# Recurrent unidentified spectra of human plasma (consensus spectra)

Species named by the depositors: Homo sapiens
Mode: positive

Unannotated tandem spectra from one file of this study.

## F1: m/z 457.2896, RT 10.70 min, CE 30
171.113 100
172.097 77
154.086 65
269.173 29
175.034 23
354.226 21
184.121 21
232.165 15
215.139 12
214.155 10
278.178 10
363.233 8
384.261 8
342.202 7
332.705 7
341.219 6
362.740 5
389.050 5
354.728 5
197.128 5
173.100 4
324.192 4
402.271 4
153.102 4

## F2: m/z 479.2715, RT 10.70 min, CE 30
479.272 100
175.034 1

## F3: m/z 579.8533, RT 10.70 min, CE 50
154.086 100
172.097 34
197.128 20
171.113 16
196.144 9
215.139 7
155.089 6
153.102 6
367.234 5
214.155 5

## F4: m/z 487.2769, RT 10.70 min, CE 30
172.095 100
171.111 48
154.085 26
299.159 16
342.202 12
341.217 8
281.149 7
359.228 6
173.099 5
469.266 5
487.277 5
189.122 4

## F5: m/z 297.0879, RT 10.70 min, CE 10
232.928 100
297.088 69
250.939 49
214.917 22
255.944 9
255.875 4

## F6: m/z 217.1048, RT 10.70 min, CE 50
56.965 100
70.065 56
84.960 46
91.054 39
126.091 36
84.081 29
71.049 23
92.900 21
74.931 19
182.926 19
55.054 19
53.939 16
55.935 15
72.081 15
164.916 14
85.028 13
102.970 13
198.112 12
56.050 10
67.054 10
83.049 10
90.948 9
81.034 9
82.065 9
105.070 9
112.976 8
134.012 8
120.981 8

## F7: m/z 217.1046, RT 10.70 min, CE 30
217.105 100
198.112 8
126.091 6
84.960 4
192.911 3
70.065 3
112.976 3
56.965 3
210.921 3
84.081 2
91.054 2
151.937 2
72.081 2
80.948 2
71.049 2
215.119 1
102.970 1
198.001 1
165.007 1
134.012 1
95.086 1
81.034 1
100.991 1
92.950 1
120.981 1
119.001 1
135.008 1
111.044 1

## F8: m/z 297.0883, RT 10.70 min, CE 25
232.928 100
250.939 49
214.918 22
297.088 22
204.933 15
200.035 12
84.960 10
222.944 5
186.923 5

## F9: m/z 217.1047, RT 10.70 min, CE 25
217.105 100
198.113 3
126.091 1
192.911 1
84.960 1
210.921 1
151.937 1
175.034 1
112.976 1
215.118 1
215.090 1
80.948 1
84.081 1
70.065 1
72.081 1
165.007 1
174.976 1
91.054 1
56.965 1

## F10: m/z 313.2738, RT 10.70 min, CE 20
313.273 100
248.900 81
230.890 45
266.911 15
57.070 11
220.906 11
95.086 8
71.086 7
257.248 7
85.101 6
81.070 6
91.054 6
83.086 5
202.895 5
109.101 4
149.023 4
123.117 3
239.237 3

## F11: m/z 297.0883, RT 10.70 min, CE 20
232.928 100
250.939 48
297.088 37
214.918 22
200.035 8

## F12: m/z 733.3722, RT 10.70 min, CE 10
733.372 100
456.245 15
614.314 10
715.361 7
596.302 6
543.277 3
457.248 2
391.219 2
615.319 1

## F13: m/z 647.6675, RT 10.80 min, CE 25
647.667 100
576.630 57
576.964 53
186.123 52
110.071 32
351.177 27
577.298 26
641.994 17
333.166 15
642.328 14
214.118 12
570.626 11
570.961 9
612.981 9
577.633 8
225.098 8
613.315 8
642.662 8
641.664 7
438.210 6
571.296 5
636.322 4
636.655 4
169.096 4
352.181 4
187.127 3
72.080 3
334.150 3

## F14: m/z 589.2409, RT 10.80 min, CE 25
589.241 100
189.086 83
217.081 68
187.070 35
102.054 26
410.163 18
60.043 17
171.075 15
583.237 11
76.038 11
583.570 10
564.230 9
154.049 9
84.043 8
201.086 8
511.212 7
205.081 7
126.054 7
564.564 7
511.547 6
410.664 6
346.124 5
190.089 5
218.085 5
173.091 4
554.226 4

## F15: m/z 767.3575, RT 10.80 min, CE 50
120.080 100
227.065 35
102.054 27
244.092 26
177.101 24
209.055 23
72.080 22
84.043 20
226.081 19
242.076 19
173.127 15
216.097 14
87.054 13
199.070 10
74.059 10
181.060 10
157.060 10
110.070 8
169.060 8
231.112 8
171.075 7
284.087 7
196.071 7
178.060 6
316.129 6
288.134 6
185.055 6
70.064 5

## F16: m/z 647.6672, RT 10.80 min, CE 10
647.667 100
648.001 97

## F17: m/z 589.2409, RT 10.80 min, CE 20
589.241 100
217.081 14
189.086 10
187.070 4
583.237 4
410.163 3
583.571 3
564.230 3
564.564 2
102.054 2
76.038 2
60.043 1
171.075 1
346.124 1
205.081 1
410.664 1
583.904 1
154.049 1
218.084 1
517.216 1
517.549 1

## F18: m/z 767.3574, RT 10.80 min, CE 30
244.092 100
301.114 62
120.080 23
288.134 22
216.097 18
306.144 16
201.123 15
226.082 15
173.128 11
420.187 10
72.080 10
399.166 8
284.087 8
231.112 7
205.096 7
249.123 6
417.176 6
87.054 6
387.202 6
514.193 6
359.207 6
448.182 6
531.219 6
427.161 5
367.124 5
283.103 5
403.161 5
227.066 5

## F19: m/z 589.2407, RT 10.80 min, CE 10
589.240 100
589.575 81

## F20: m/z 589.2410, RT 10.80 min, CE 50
84.043 100
129.101 82
84.080 74
102.054 72
126.054 72
60.043 71
189.086 58
72.080 38
154.049 31
187.070 28
171.076 28
74.059 27
120.080 26
217.081 16
144.064 14
98.059 13
76.038 13
56.048 12
87.054 12
173.091 10
140.070 10
85.027 9
145.096 6
105.065 6
153.065 6
230.149 5
167.081 5
195.112 5

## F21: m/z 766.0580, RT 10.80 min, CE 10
766.058 100
760.384 5
760.717 4
761.051 2
760.055 1

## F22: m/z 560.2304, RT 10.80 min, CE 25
554.227 100
554.561 83
102.055 52
187.071 46
410.163 42
84.045 33
554.895 32
231.098 31
241.082 20
76.039 19
129.102 16
355.186 15
410.665 15
171.113 14
259.093 14
74.060 14
548.557 14
560.230 14
548.223 12
213.087 12
543.303 11
195.076 11
529.216 10
120.081 10
474.202 10
555.229 9
529.550 9
201.087 8

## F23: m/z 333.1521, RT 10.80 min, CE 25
333.152 100
135.002 4
203.902 3
221.913 2
286.883 2
309.901 2
311.091 1
268.872 1
84.959 1
291.867 1
220.905 1
232.928 1
268.911 1
250.901 1
309.815 1
310.846 1
238.915 1
329.102 1
176.000 1
250.938 1
80.947 1
236.966 1
291.805 1
57.069 1
264.931 1
309.871 1
292.836 1

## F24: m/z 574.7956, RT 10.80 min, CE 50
70.065 100
84.081 51
86.097 47
129.102 42
84.045 41
110.072 32
102.055 24
101.071 11
240.134 9
373.183 9
183.150 8
251.150 8
267.109 8
239.150 7
187.072 7
83.061 7
152.144 6
115.087 6
273.120 6
56.050 6
380.193 6
112.087 6
502.226 5
159.077 5
195.077 5
153.102 5
223.119 5
171.113 5

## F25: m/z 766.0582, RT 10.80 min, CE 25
760.386 100
760.719 96
761.052 55
766.058 54
760.055 39
481.716 34
129.103 32
659.365 27
761.385 25
239.150 24
240.135 24
615.849 21
739.053 18
659.865 15
667.875 15
739.386 15
482.218 15
658.870 14
624.359 14
370.245 14
616.349 13
615.354 13
559.307 12
668.377 11
745.060 10
567.817 9
624.860 9
558.812 9

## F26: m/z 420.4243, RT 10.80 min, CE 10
415.922 100
416.172 80
420.424 71
416.423 36
411.668 16
411.419 14
416.674 13
411.918 11
416.922 5
241.082 4

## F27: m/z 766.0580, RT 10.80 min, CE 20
766.058 100
760.719 58
760.385 57
761.052 33
760.055 21
761.386 13
481.716 7
667.875 7
659.364 5
624.358 5
668.376 4
239.150 4
240.135 4
745.059 4
567.817 4
615.848 4
624.861 3
129.102 3
482.217 3
370.245 3
745.394 3
761.718 3
739.385 3
659.865 3
658.869 2

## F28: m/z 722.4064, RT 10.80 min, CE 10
722.406 100

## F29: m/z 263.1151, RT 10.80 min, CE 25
199.092 100
263.115 18

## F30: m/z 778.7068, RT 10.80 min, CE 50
129.102 100
70.065 85
110.072 80
84.081 75
84.045 41
86.097 34
83.061 29
239.150 26
101.071 18
112.087 17
312.134 15
207.150 14
240.134 13
128.082 13
183.149 12
56.050 11
251.150 11
222.124 10
115.087 9
87.079 9
267.109 9
380.195 9
102.055 9
373.183 8
100.087 8
187.072 8
273.118 7
223.119 7

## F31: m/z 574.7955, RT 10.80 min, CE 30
70.065 100
86.097 62
102.055 40
566.224 27
84.045 24
115.087 23
129.102 23
183.149 22
437.181 20
187.072 17
84.081 16
366.214 15
502.225 15
472.263 15
307.133 14
481.716 13
159.077 12
240.134 11
373.183 11
101.071 11
309.672 10
290.146 10
466.260 10
239.150 10
211.144 8
366.709 8
462.931 7
471.933 7

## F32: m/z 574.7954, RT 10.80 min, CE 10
574.795 100
570.541 6
570.791 5
571.042 4
570.293 2
571.291 2
571.541 1

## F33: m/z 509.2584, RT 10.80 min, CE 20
509.258 100

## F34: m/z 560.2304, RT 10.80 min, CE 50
84.044 100
154.086 71
172.097 53
84.081 46
129.102 44
102.055 42
171.113 30
74.060 24
72.081 21
120.081 21
246.134 16
187.071 12
56.049 10
153.102 8
228.123 8
167.081 8
76.039 8
231.098 7
195.076 7
129.066 6
110.096 4
168.066 4

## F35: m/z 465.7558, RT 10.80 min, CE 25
270.124 100
147.113 79
298.119 77
456.750 74
130.065 68
86.097 65
276.155 59
129.102 54
375.224 51
258.145 42
287.150 40
102.055 38
457.252 38
426.177 37
70.065 32
369.155 29
101.071 29
84.081 28
84.045 27
130.086 26
72.081 22
269.140 21
297.135 21
280.108 20
132.081 18
240.135 18
171.113 15
250.155 14

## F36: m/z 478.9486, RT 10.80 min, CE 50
70.065 100
84.081 79
110.072 47
86.097 40
129.102 33
84.045 19
102.055 11
267.109 10
229.155 9
251.150 8
101.071 7
380.193 5
171.113 5
239.114 5
224.176 5
240.134 5
71.069 4
362.182 4
85.084 4

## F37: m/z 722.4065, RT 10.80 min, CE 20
722.406 100

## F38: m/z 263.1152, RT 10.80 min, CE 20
199.092 100
263.115 94
254.110 9

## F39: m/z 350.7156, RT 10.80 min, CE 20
184.121 100
172.097 65
278.178 54
171.113 52
269.173 38
193.126 36
341.710 30
350.716 25
154.086 25
189.123 16
248.154 13
332.705 10
342.211 9
286.692 9
311.184 7
257.159 6
320.189 6
173.100 5

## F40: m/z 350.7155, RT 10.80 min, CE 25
184.121 100
172.097 36
171.113 27
154.086 27
269.173 19
193.126 18
278.178 9
189.123 5
248.154 4

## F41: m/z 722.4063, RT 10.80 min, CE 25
722.406 100
175.034 1

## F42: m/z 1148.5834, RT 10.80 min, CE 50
110.072 100
129.103 64
84.081 50
70.066 39
251.151 22
86.097 22
267.109 21
83.061 18
239.151 18
84.045 17
240.135 16
101.071 13
183.150 13
362.182 13
239.114 12
380.193 12
128.082 11
249.099 10
166.061 9
176.119 9
222.124 8
224.176 8
112.087 8
187.072 7
234.124 7
223.156 7
273.120 7
56.050 7

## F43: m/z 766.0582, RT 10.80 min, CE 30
129.103 100
240.135 46
239.150 40
84.081 35
481.716 28
86.097 22
70.065 20
615.849 18
659.365 16
183.150 15
370.245 15
482.218 14
606.844 13
559.308 12
615.354 12
101.071 11
558.812 10
449.717 10
752.287 10
110.072 10
658.870 10
760.385 9
616.349 9
659.865 9
606.348 9
607.344 8
760.720 8
251.150 7

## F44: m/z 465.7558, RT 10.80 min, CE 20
456.750 100
298.119 50
457.251 48
375.224 37
270.124 34
86.097 33
147.113 29
276.155 23
426.177 23
130.065 23
369.155 21
287.150 19
457.753 13
70.065 12
465.756 12
129.102 12
101.071 11
315.145 10
258.145 10
341.161 9
300.155 8
102.055 8
299.122 8
280.108 7
250.155 7
130.086 7
84.045 6
376.227 5

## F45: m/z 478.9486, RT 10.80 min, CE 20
478.948 100
229.155 39
70.065 22
473.275 19
86.097 18
435.250 17
311.190 14
366.705 10
375.219 9
472.945 7
129.102 6
463.948 6
429.246 6
297.192 5
84.081 5
473.942 5
311.691 4
230.158 4
429.912 4
367.207 4
375.720 4
435.919 4
379.245 3
316.187 3
464.281 3
302.676 3
407.737 3
425.919 2

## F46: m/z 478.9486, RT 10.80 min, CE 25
70.065 100
229.155 90
86.097 61
84.081 29
129.102 24
366.706 17
311.190 16
297.192 13
478.948 11
230.158 10
375.219 9
379.245 9
435.250 8
101.071 8
316.187 8
110.072 8
84.045 7
102.055 7
311.691 6
115.087 6
302.676 6
367.207 6
319.703 6
352.708 5
297.694 5
429.247 4
60.045 4
458.261 4

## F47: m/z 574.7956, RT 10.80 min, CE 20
574.795 100
570.542 94
570.792 85
571.042 53
570.293 47
571.292 22
509.958 20
500.959 20
515.966 17
566.224 17
506.299 16
510.292 16
472.262 15
566.038 11
437.181 10
481.716 10
571.979 10
566.288 9
501.293 8
102.055 8
477.936 8
377.149 8
348.137 8
572.313 7
516.300 7
571.542 7
566.538 6
528.965 6

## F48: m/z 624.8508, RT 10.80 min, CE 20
624.851 100
615.847 5
559.303 5
129.102 4
616.346 3
559.804 2
240.134 2
260.197 2
615.354 2
568.310 1
490.277 1
616.846 1
353.218 1
389.239 1
84.081 1
619.319 1
568.810 1
606.843 1
86.097 1

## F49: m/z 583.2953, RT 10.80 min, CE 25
583.295 100
120.081 18
74.060 8
102.055 4
129.102 3
84.044 3
231.098 3
84.081 3
249.123 3
306.144 2
175.034 2
177.102 2
241.081 1
230.150 1
213.087 1
259.092 1
455.247 1
121.084 1
187.071 1
56.049 1
195.076 1
244.093 1
172.096 1
154.086 1
342.129 1

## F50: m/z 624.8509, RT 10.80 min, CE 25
624.851 100
129.102 43
240.134 17
559.304 14
260.197 13
615.846 8
559.805 8
490.277 8
84.081 8
353.218 6
568.309 6
616.345 6
86.097 6
619.320 5
389.240 4
335.208 4
110.072 3
462.282 3
258.145 3
517.297 3
568.810 3
239.150 2
616.845 2
371.229 2
130.106 2
448.745 2

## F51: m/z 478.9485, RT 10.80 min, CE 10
478.948 100
473.276 1
472.266 1
